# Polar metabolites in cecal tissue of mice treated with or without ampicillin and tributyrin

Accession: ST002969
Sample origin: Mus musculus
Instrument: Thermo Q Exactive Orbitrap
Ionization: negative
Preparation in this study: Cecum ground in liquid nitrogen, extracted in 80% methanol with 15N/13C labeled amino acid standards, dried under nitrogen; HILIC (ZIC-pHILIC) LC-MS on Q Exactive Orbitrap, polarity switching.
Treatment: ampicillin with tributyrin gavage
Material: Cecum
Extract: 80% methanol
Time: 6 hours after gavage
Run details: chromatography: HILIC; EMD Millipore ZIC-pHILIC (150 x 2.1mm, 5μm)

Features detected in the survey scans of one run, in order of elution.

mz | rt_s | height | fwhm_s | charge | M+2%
616.224 | 573 | 7.4e4 | 19 | 1 | 9
88.041 | 574 | 4.7e5 | 68 | - | -
62.004 | 574 | 1.0e5 | 13 | - | -
114.936 | 574 | 8.6e4 | 49 | - | -
595.131 | 575 | 1.1e5 | 57 | 1 | -
467.087 | 575 | 6.3e4 | 23 | 1 | -
552.269 | 575 | 6.0e4 | 36 | 2 | -
320.092 | 576 | 5.2e4 | 19 | - | -
268.070 | 578 | 8.3e4 | 17 | - | -
62.992 | 578 | 5.1e4 | 42 | - | -
535.155 | 578 | 3.3e5 | 15 | 1 | 5
557.137 | 578 | 1.0e5 | 15 | 1 | 4
478.162 | 578 | 9.5e4 | 21 | 1 | -
598.151 | 578 | 9.2e4 | 15 | 1 | 6
543.140 | 578 | 7.3e4 | 15 | 1 | -
573.111 | 578 | 4.7e4 | 15 | 1 | 10
330.069 | 580 | 2.7e5 | 19 | - | -
352.051 | 580 | 6.3e4 | 13 | - | -
253.119 | 580 | 4.4e4 | 9 | - | -
487.650 | 580 | 4.8e4 | 28 | 2 | -
60.977 | 582 | 1.1e5 | 27 | - | -
132.057 | 584 | 3.5e5 | 17 | - | -
145.052 | 584 | 3.5e5 | 15 | - | -
110.036 | 584 | 3.0e5 | 17 | - | -
92.026 | 584 | 2.8e5 | 17 | - | -
65.014 | 584 | 2.1e5 | 15 | - | -
121.052 | 584 | 1.8e5 | 15 | - | -
266.089 | 584 | 1.6e5 | 17 | - | -
68.014 | 584 | 1.5e5 | 17 | - | -
134.036 | 584 | 1.5e5 | 17 | - | -
171.068 | 584 | 1.4e5 | 15 | - | -
120.057 | 584 | 1.4e5 | 17 | - | -
124.052 | 584 | 1.3e5 | 17 | - | -
133.052 | 584 | 1.3e5 | 8 | - | -
122.036 | 584 | 1.3e5 | 15 | - | -
157.052 | 584 | 1.2e5 | 15 | - | -
118.041 | 584 | 1.2e5 | 15 | - | -
159.068 | 584 | 1.2e5 | 15 | - | -
130.041 | 584 | 1.1e5 | 8 | - | -
186.078 | 584 | 1.1e5 | 15 | - | -
108.020 | 584 | 1.0e5 | 15 | - | -
150.067 | 584 | 9.0e4 | 15 | - | -
147.068 | 584 | 8.4e4 | 19 | - | -
138.067 | 584 | 8.3e4 | 17 | - | -
86.025 | 584 | 7.1e4 | 19 | - | -
81.046 | 584 | 7.0e4 | 6 | - | -
173.083 | 584 | 5.7e4 | 13 | - | -
94.005 | 584 | 4.2e4 | 10 | - | -
62.985 | 586 | 1.5e5 | 42 | - | -
261.109 | 586 | 5.8e4 | 17 | - | -
62.004 | 587 | 1.0e5 | 27 | - | -
190.072 | 589 | 1.5e5 | 21 | - | -
253.031 | 589 | 1.4e5 | 42 | - | -
131.037 | 589 | 1.1e5 | 17 | - | -
122.025 | 589 | 7.6e4 | 122 | - | -
175.062 | 589 | 6.1e4 | 15 | - | -
146.072 | 589 | 5.0e4 | 10 | - | -
144.057 | 589 | 4.9e4 | 11 | - | -
577.121 | 590 | 5.0e4 | 27 | - | -
148.052 | 591 | 1.3e5 | 17 | - | -
136.052 | 591 | 1.3e5 | 17 | - | -
133.052 | 591 | 1.1e5 | 8 | - | -
61.972 | 591 | 1.1e5 | 27 | - | -
123.057 | 591 | 9.2e4 | 15 | - | -
102.020 | 591 | 7.1e4 | 70 | - | -
129.056 | 591 | 7.0e4 | 51 | - | -
134.072 | 591 | 6.0e4 | 15 | - | -
350.120 | 591 | 4.9e4 | 10 | - | -
189.004 | 591 | 4.6e4 | 11 | - | -
318.932 | 591 | 4.3e4 | 11 | - | -
63.993 | 593 | 2.8e5 | 42 | - | -
107.045 | 593 | 1.7e5 | 17 | - | -
82.030 | 593 | 1.3e5 | 21 | - | -
201.058 | 593 | 1.0e5 | 13 | - | -
107.025 | 593 | 9.3e4 | 23 | - | -
196.029 | 593 | 8.1e4 | 19 | - | -
145.014 | 593 | 7.3e4 | 137 | - | -
105.046 | 593 | 6.9e4 | 8 | - | -
131.084 | 593 | 5.7e4 | 17 | - | -
132.092 | 593 | 4.8e4 | 19 | - | -
446.116 | 594 | 1.2e5 | 15 | 1 | 6
163.061 | 595 | 2.2e5 | 21 | - | -
429.083 | 595 | 7.7e4 | 17 | - | -
227.067 | 595 | 7.3e4 | 57 | - | -
492.079 | 595 | 1.6e5 | 17 | 1 | -
126.905 | 597 | 4.1e5 | 38 | - | -
209.067 | 597 | 3.3e5 | 21 | - | -
181.051 | 597 | 1.5e5 | 23 | - | -
273.076 | 597 | 7.4e4 | 28 | - | -
215.838 | 597 | 5.7e4 | 36 | - | -
239.077 | 597 | 4.3e4 | 25 | - | -
205.978 | 599 | 9.3e4 | 17 | - | -
283.078 | 601 | 2.1e5 | 25 | - | -
285.094 | 603 | 1.8e5 | 19 | - | -
213.012 | 603 | 9.1e4 | 19 | - | -
61.972 | 603 | 8.0e4 | 10 | - | -
146.046 | 603 | 5.5e4 | 32 | - | -
178.018 | 605 | 2.2e5 | 25 | - | -
128.035 | 606 | 4.0e5 | 67 | - | -
277.074 | 606 | 1.1e5 | 19 | - | -
65.014 | 608 | 2.5e5 | 15 | - | -
68.014 | 608 | 2.1e5 | 15 | - | -
131.036 | 608 | 1.5e5 | 8 | - | -
89.133 | 608 | 1.2e5 | 23 | - | -
123.056 | 608 | 1.1e5 | 11 | - | -
171.068 | 608 | 8.9e4 | 10 | - | -
132.057 | 610 | 3.3e5 | 15 | - | -
88.916 | 610 | 1.9e5 | 19 | - | -
136.052 | 610 | 1.5e5 | 11 | - | -
89.079 | 610 | 1.5e5 | 21 | - | -
114.024 | 610 | 9.8e4 | 21 | - | -
258.079 | 610 | 6.1e4 | 13 | - | -
461.208 | 611 | 6.3e4 | 38 | - | -
648.301 | 611 | 6.0e4 | 36 | 2 | -
484.174 | 611 | 5.5e4 | 34 | - | -
189.046 | 612 | 1.4e5 | 25 | - | -
130.051 | 614 | 2.2e5 | 21 | - | -
222.098 | 614 | 1.2e5 | 23 | - | -
89.006 | 614 | 1.0e5 | 13 | - | -
283.069 | 614 | 6.6e4 | 10 | - | -
110.036 | 616 | 2.9e5 | 13 | - | -
242.078 | 616 | 2.8e5 | 15 | - | -
60.977 | 616 | 9.4e4 | 36 | - | -
288.084 | 616 | 8.8e4 | 8 | - | -
279.233 | 616 | 6.8e4 | 11 | - | -
202.109 | 616 | 6.6e4 | 23 | - | -
115.021 | 618 | 3.4e5 | 30 | - | -
199.072 | 622 | 8.8e4 | 17 | - | -
61.009 | 622 | 8.3e4 | 13 | - | -
151.061 | 624 | 1.2e5 | 8 | - | -
289.037 | 624 | 1.1e5 | 15 | - | -
88.970 | 624 | 1.1e5 | 10 | - | -
135.971 | 624 | 7.0e4 | 40 | - | -
88.998 | 626 | 4.2e5 | 8 | - | -
249.079 | 626 | 9.1e4 | 8 | - | -
637.142 | 626 | 7.8e4 | 23 | 1 | -
92.025 | 627 | 1.3e5 | 13 | - | -
96.970 | 627 | 1.3e5 | 48 | - | -
192.023 | 627 | 1.3e5 | 46 | - | -
292.140 | 627 | 1.2e5 | 23 | - | -
107.044 | 627 | 1.0e5 | 17 | - | -
120.057 | 627 | 1.0e5 | 11 | - | -
65.014 | 627 | 8.7e4 | 10 | - | -
61.008 | 627 | 8.2e4 | 11 | - | -
114.020 | 627 | 7.7e4 | 10 | - | -
65.998 | 627 | 7.6e4 | 13 | - | -
130.041 | 627 | 7.4e4 | 8 | - | -
171.067 | 627 | 4.9e4 | 8 | - | -
469.122 | 628 | 1.4e5 | 23 | - | -
444.182 | 628 | 6.1e4 | 27 | 1 | -
72.992 | 629 | 3.0e5 | 17 | - | -
209.030 | 629 | 1.1e5 | 42 | - | -
68.014 | 629 | 1.0e5 | 11 | - | -
391.065 | 629 | 5.7e4 | 10 | - | -
220.083 | 629 | 5.4e4 | 27 | - | -
201.057 | 629 | 4.4e4 | 11 | - | -
656.298 | 630 | 2.2e5 | 29 | 2 | -
633.296 | 630 | 1.1e5 | 29 | 2 | -
443.108 | 630 | 5.1e4 | 11 | 1 | -
153.030 | 631 | 1.0e5 | 10 | - | -
177.077 | 631 | 8.5e4 | 17 | - | -
170.997 | 631 | 6.4e4 | 36 | - | -
114.936 | 631 | 6.4e4 | 15 | - | -
191.002 | 631 | 5.9e4 | 10 | - | -
225.113 | 631 | 5.9e4 | 10 | - | -
154.051 | 631 | 5.0e4 | 15 | - | -
175.025 | 631 | 4.8e4 | 13 | - | -
111.009 | 633 | 2.6e5 | 70 | - | -
100.041 | 633 | 1.0e5 | 15 | - | -
294.993 | 633 | 7.3e4 | 23 | - | -
250.039 | 633 | 6.9e4 | 19 | - | -
124.052 | 633 | 6.9e4 | 19 | - | -
279.233 | 633 | 6.9e4 | 38 | - | -
226.996 | 633 | 6.7e4 | 17 | - | -
214.022 | 633 | 6.1e4 | 17 | - | -
271.070 | 633 | 5.7e4 | 15 | - | -
321.091 | 633 | 4.4e4 | 15 | - | -
445.129 | 634 | 6.4e4 | 13 | 1 | -
94.981 | 635 | 3.6e5 | 23 | - | -
217.035 | 635 | 1.9e5 | 17 | - | -
130.023 | 635 | 1.2e5 | 42 | - | -
103.999 | 635 | 9.5e4 | 77 | - | -
83.014 | 635 | 8.9e4 | 21 | - | -
237.062 | 635 | 7.0e4 | 17 | - | -
165.040 | 635 | 6.6e4 | 17 | - | -
351.071 | 635 | 5.9e4 | 11 | - | -
60.009 | 637 | 1.5e5 | 29 | - | -
222.098 | 637 | 5.0e4 | 15 | - | -
145.052 | 639 | 2.8e5 | 17 | - | -
152.023 | 639 | 2.5e5 | 19 | - | -
132.057 | 639 | 2.0e5 | 19 | - | -
84.009 | 639 | 1.8e5 | 151 | - | -
131.036 | 639 | 1.3e5 | 17 | - | -
134.036 | 639 | 1.1e5 | 19 | - | -
82.030 | 639 | 1.0e5 | 19 | - | -
136.052 | 639 | 1.0e5 | 19 | - | -
157.052 | 639 | 8.3e4 | 13 | - | -
118.041 | 639 | 6.8e4 | 8 | - | -
116.929 | 639 | 6.8e4 | 27 | - | -
99.020 | 639 | 6.7e4 | 19 | - | -
